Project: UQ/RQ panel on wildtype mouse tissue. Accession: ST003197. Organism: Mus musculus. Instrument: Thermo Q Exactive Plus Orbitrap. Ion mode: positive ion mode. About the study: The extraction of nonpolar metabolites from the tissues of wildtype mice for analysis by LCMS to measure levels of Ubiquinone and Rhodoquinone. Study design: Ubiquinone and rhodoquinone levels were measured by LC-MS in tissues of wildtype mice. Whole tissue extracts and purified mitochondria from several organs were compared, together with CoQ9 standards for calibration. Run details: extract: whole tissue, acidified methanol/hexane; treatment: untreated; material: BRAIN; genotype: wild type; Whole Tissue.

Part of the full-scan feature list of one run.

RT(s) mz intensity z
23 611.187 2.5e4 -
23 942.480 2.8e4 -
23 831.540 7.0e4 -
23 881.519 6.5e4 -
23 906.616 6.9e4 -
23 820.598 6.2e4 -
23 853.512 4.5e4 -
23 862.520 3.7e4 -
23 776.265 3.5e4 -
23 685.203 3.0e4 -
23 804.029 5.8e4 -
23 792.050 2.8e4 -
23 822.478 4.9e4 -
24 859.531 8.8e4 -
24 910.544 4.5e4 -
24 875.497 2.8e4 -
24 758.223 2.6e4 -
24 883.508 3.6e4 -
24 817.547 3.1e4 -
24 857.556 3.1e4 -
24 789.545 6.7e4 -
24 906.590 4.5e4 -
24 718.634 3.5e4 -
24 847.492 3.3e4 -
24 600.501 2.7e4 -
24 877.518 3.4e4 -
24 891.466 2.9e4 -
25 773.587 5.1e4 -
25 910.548 5.5e4 -
25 876.523 6.7e4 -
25 906.618 5.8e4 -
25 844.524 4.0e4 -
25 902.565 3.7e4 -
25 861.515 4.2e4 -
25 755.565 7.2e4 -
25 831.546 7.2e4 -
25 878.554 4.0e4 -
25 823.479 3.6e4 -
25 708.506 2.9e4 -
25 898.484 2.7e4 -
25 860.497 8.6e4 -
25 882.529 5.0e4 -
25 853.511 4.6e4 -
25 911.553 3.7e4 -
25 845.537 2.6e4 -
25 817.538 3.0e4 -
26 801.539 2.8e4 -
26 847.480 3.0e4 -
26 769.847 5.0e4 -
26 808.013 3.2e4 -
26 883.525 3.8e4 -
26 788.030 3.3e4 -
26 829.546 3.2e4 -
26 717.575 2.9e4 -
27 819.584 5.8e4 -
27 773.593 5.1e4 -
27 860.505 4.8e4 -
27 630.542 3.2e4 -
27 819.579 7.0e4 -
27 906.596 4.5e4 -
27 737.586 8.3e4 -
27 680.478 4.0e4 -
27 674.510 3.3e4 -
27 902.572 3.2e4 -
27 880.516 6.9e4 1
27 800.544 5.5e4 -
27 902.757 3.5e4 -
27 630.547 2.4e4 -
28 714.546 7.7e4 -
28 792.310 8.5e4 -
28 954.787 6.4e4 -
28 708.511 3.1e4 -
28 693.523 3.0e4 -
28 672.521 2.8e4 -
28 717.584 5.6e4 -
28 678.480 4.1e4 -
28 716.545 5.7e4 -
28 902.758 5.0e4 -
28 955.790 3.8e4 -
28 773.582 6.2e4 -
28 731.872 5.4e4 -
28 620.435 5.1e4 -
28 611.538 3.9e4 -
28 752.701 3.6e4 -
28 861.632 3.6e4 -
29 776.263 7.8e4 -
29 900.743 5.5e4 -
29 801.682 4.2e4 -
29 634.449 4.2e4 -
29 761.215 3.9e4 -
29 879.574 6.8e4 -
29 707.540 8.1e4 -
29 703.559 7.7e4 -
29 708.522 3.9e4 -
29 886.755 3.2e4 -
29 644.495 3.0e4 -
29 792.799 6.1e4 -
29 761.818 5.2e4 -
29 803.569 4.5e4 -
29 654.548 3.4e4 -
29 893.568 7.3e4 -
29 917.568 6.0e4 -
29 860.616 5.7e4 -
29 800.551 5.1e4 -
29 705.560 4.2e4 -
29 608.388 2.8e4 -
30 881.530 4.1e4 -
30 765.533 7.2e4 -
30 819.575 4.5e4 -
30 715.542 4.0e4 -
30 623.503 3.0e4 -
30 828.543 5.6e4 -
30 857.558 3.4e4 -
30 788.026 3.4e4 -
30 743.549 2.8e4 -
30 760.870 8.7e4 -
30 793.678 6.2e4 -
30 876.536 5.8e4 -
30 777.677 4.7e4 1
30 761.809 4.5e4 -
30 857.541 3.7e4 -
30 817.553 2.8e4 -
30 769.011 2.7e4 -
30 776.785 7.6e4 -
30 769.845 5.5e4 -
30 902.563 4.2e4 -
30 890.455 3.7e4 -
30 877.522 3.3e4 -
31 880.504 7.9e4 -
31 776.852 7.0e4 1
31 882.521 4.9e4 -
31 861.514 4.0e4 1
31 722.541 2.7e4 -
31 793.855 3.9e4 -
31 874.489 3.3e4 -
31 800.019 3.3e4 -
31 792.793 6.5e4 -
31 908.519 2.8e4 -
31 841.563 3.8e4 -
31 844.517 3.8e4 -
31 911.552 3.3e4 -
31 804.032 3.3e4 -
31 876.517 7.1e4 -
31 889.580 6.2e4 -
31 796.030 4.2e4 -
31 773.573 3.9e4 -
31 649.514 2.4e4 -
31 822.475 3.6e4 1
31 755.567 8.6e4 -
31 803.551 4.4e4 -
32 855.577 5.3e4 -
32 860.493 7.3e4 -
32 852.504 5.9e4 1
32 828.548 5.2e4 -
32 731.717 4.9e4 -
32 929.769 3.7e4 -
32 878.551 3.5e4 -
32 761.301 2.7e4 -
32 792.247 5.2e4 -
32 705.561 2.6e4 -
32 882.511 3.4e4 -
32 600.502 2.6e4 -
33 776.321 2.5e4 -
33 906.611 6.0e4 -
33 853.505 2.5e4 -
34 832.502 3.1e4 -
34 867.452 3.0e4 -
34 875.497 2.9e4 -
35 925.512 4.8e4 -
35 829.516 2.5e4 -
35 874.485 6.1e4 -
35 942.483 3.3e4 -
35 803.580 3.0e4 -
35 931.520 2.9e4 -
35 807.567 7.3e4 -
35 881.516 6.2e4 -
35 828.521 4.4e4 -
35 877.507 4.2e4 -
35 850.474 4.1e4 -
35 820.526 6.2e4 1
35 831.500 6.0e4 -
35 941.482 4.8e4 -
35 898.478 3.5e4 -
35 908.522 3.5e4 -
35 918.549 3.3e4 -
35 788.028 2.6e4 -
36 890.447 5.4e4 1
36 841.572 4.5e4 -
36 880.506 7.8e4 -
36 856.518 6.5e4 -
36 882.518 6.1e4 -
36 844.528 5.5e4 -
36 853.511 4.8e4 -
36 601.515 2.4e4 -
36 861.519 5.8e4 1
36 892.487 5.5e4 -
36 822.479 4.7e4 -
36 708.510 2.8e4 -
36 876.507 7.3e4 -
36 906.596 4.9e4 -
36 902.592 3.7e4 -
36 883.535 3.5e4 -
36 907.517 3.4e4 -
36 847.485 2.9e4 -
36 850.487 4.1e4 -
36 803.563 4.0e4 -
36 893.495 3.9e4 -
36 891.469 2.8e4 -
37 912.553 2.4e4 -
37 846.471 4.7e4 -
37 857.525 3.8e4 -
37 893.483 3.1e4 -
37 828.542 5.6e4 1
37 801.549 3.1e4 -
37 833.601 7.5e4 -
37 869.477 4.6e4 -
37 764.518 8.5e4 -
37 765.534 5.0e4 -
37 821.537 3.3e4 -
37 866.465 3.9e4 -
37 688.525 2.8e4 1
38 761.301 3.0e4 2
38 777.022 2.5e4 -
38 773.578 4.7e4 -
38 776.322 4.3e4 -
38 792.041 3.8e4 -
38 776.262 5.5e4 -
38 743.551 2.6e4 -
38 803.555 6.1e4 -
38 623.505 2.5e4 -
38 857.540 3.6e4 -
38 882.527 5.0e4 1
38 800.023 3.4e4 -
38 876.511 5.6e4 -
39 856.583 7.2e4 -
39 862.522 3.6e4 -
39 777.853 3.2e4 -
39 760.697 8.2e4 -
39 761.694 7.0e4 -
39 769.673 6.8e4 -
39 777.677 4.2e4 -
39 788.032 3.2e4 -
39 784.042 2.6e4 -
39 700.527 6.1e4 1
39 792.856 5.9e4 -
39 893.480 3.0e4 -
39 844.527 5.0e4 -
39 878.553 3.8e4 -
39 804.030 3.1e4 -
39 685.203 2.8e4 -
39 621.302 4.9e4 1
39 883.511 2.9e4 -
39 634.449 2.5e4 -
39 829.534 3.1e4 -
39 876.521 6.6e4 -
40 876.501 6.1e4 -
40 776.260 5.4e4 -
40 718.635 3.1e4 -
40 846.481 4.3e4 1
40 777.023 2.9e4 -
40 828.546 5.0e4 -
40 739.548 4.6e4 -
40 796.033 4.3e4 -
40 769.845 4.3e4 -
40 866.461 3.7e4 -
40 777.857 3.5e4 -
40 891.472 2.6e4 -
40 764.518 8.4e4 -
40 616.462 4.8e4 -
40 761.693 7.1e4 -
40 769.672 6.6e4 -
40 820.600 5.1e4 -
40 707.540 4.7e4 -
40 665.458 2.6e4 -
40 792.795 5.3e4 -
40 714.543 5.0e4 -
40 717.584 2.5e4 -
41 928.770 4.4e4 -
41 882.532 4.1e4 -
41 942.483 2.5e4 -
41 844.522 4.5e4 -
41 845.515 2.6e4 -
41 623.504 2.5e4 -
41 803.568 4.6e4 -
41 866.469 3.4e4 -
41 855.577 5.1e4 -
41 731.870 3.8e4 -
41 877.511 4.3e4 -
41 855.564 4.4e4 -
41 743.546 2.5e4 -
42 686.201 2.5e4 -
42 761.300 3.1e4 -
42 820.572 5.3e4 -
42 841.563 5.2e4 -
42 674.506 4.4e4 1
42 765.527 5.3e4 -
42 893.492 2.7e4 -
42 891.650 3.7e4 -
42 890.458 3.7e4 1
42 828.548 5.7e4 -
42 773.577 4.3e4 -
42 850.498 3.6e4 -
42 817.550 3.4e4 -
42 866.468 2.9e4 -
43 929.771 2.9e4 -
43 857.562 5.1e4 -
43 928.593 3.0e4 -
43 705.560 2.9e4 -
43 760.871 7.2e4 1
43 902.566 5.0e4 -
43 862.518 4.1e4 -
43 877.526 3.8e4 -
43 825.570 4.9e4 -
44 820.531 8.2e4 1
44 846.512 3.6e4 -
44 761.815 3.0e4 -
44 625.518 8.4e4 1
44 828.523 7.3e4 -
44 737.580 5.3e4 -
44 878.578 4.6e4 -
44 869.488 3.8e4 -
44 898.475 2.9e4 -
44 601.335 3.5e4 -
44 928.580 3.4e4 -
44 903.572 3.6e4 -
44 891.465 2.5e4 -
44 818.577 6.9e4 -
44 760.809 5.8e4 -
44 908.517 3.6e4 -
44 866.505 2.6e4 -
45 630.546 3.8e4 -
45 898.479 3.4e4 -
45 876.524 8.6e4 -
45 886.554 6.0e4 -
45 818.564 8.4e4 -
45 889.576 5.6e4 -
45 935.514 3.2e4 -
45 878.547 3.8e4 -
45 600.501 2.7e4 -
45 765.525 4.5e4 -
45 851.639 3.6e4 -
45 870.524 3.5e4 -
45 853.650 2.7e4 -
45 875.498 7.0e4 -
45 882.513 5.5e4 -
45 610.182 2.6e4 -
45 708.509 2.5e4 -
45 853.495 6.2e4 -
45 851.654 4.6e4 -
45 873.569 7.3e4 -
45 934.512 5.9e4 -
45 927.518 3.7e4 -
46 826.571 7.7e4 -
46 861.515 4.6e4 -
46 950.489 3.0e4 -
46 896.473 2.8e4 -
46 877.524 3.9e4 -
46 761.301 3.1e4 -
46 827.560 3.1e4 -
46 914.458 2.5e4 -
46 768.320 4.9e4 -
46 902.597 4.8e4 -
46 819.567 4.5e4 -
46 893.504 2.8e4 -
46 897.485 2.6e4 -
46 764.511 8.7e4 -
46 805.559 7.6e4 -
46 866.509 2.9e4 -
46 877.508 3.9e4 -
46 918.538 3.8e4 -
46 818.586 7.9e4 -
47 776.261 5.8e4 -
47 902.567 3.9e4 -
47 891.468 2.4e4 -
47 789.537 6.6e4 -
47 872.544 4.1e4 -
47 654.550 2.6e4 -
47 777.675 5.3e4 -
47 954.786 3.0e4 -
47 898.485 2.5e4 -
48 803.573 5.4e4 -
48 716.546 3.9e4 -
48 890.454 2.6e4 -
48 828.546 5.9e4 -
48 819.579 4.0e4 -
48 857.564 3.8e4 -
48 883.519 3.6e4 -
48 765.528 5.3e4 -
48 893.488 2.5e4 -
48 817.549 3.2e4 -
48 796.038 2.6e4 -
49 822.482 3.4e4 -
49 861.512 5.3e4 -
49 792.795 4.5e4 -
49 760.697 8.4e4 -
49 889.564 4.1e4 -
49 831.553 6.7e4 -
49 789.532 6.0e4 -
49 788.031 2.8e4 -
49 761.696 7.1e4 -
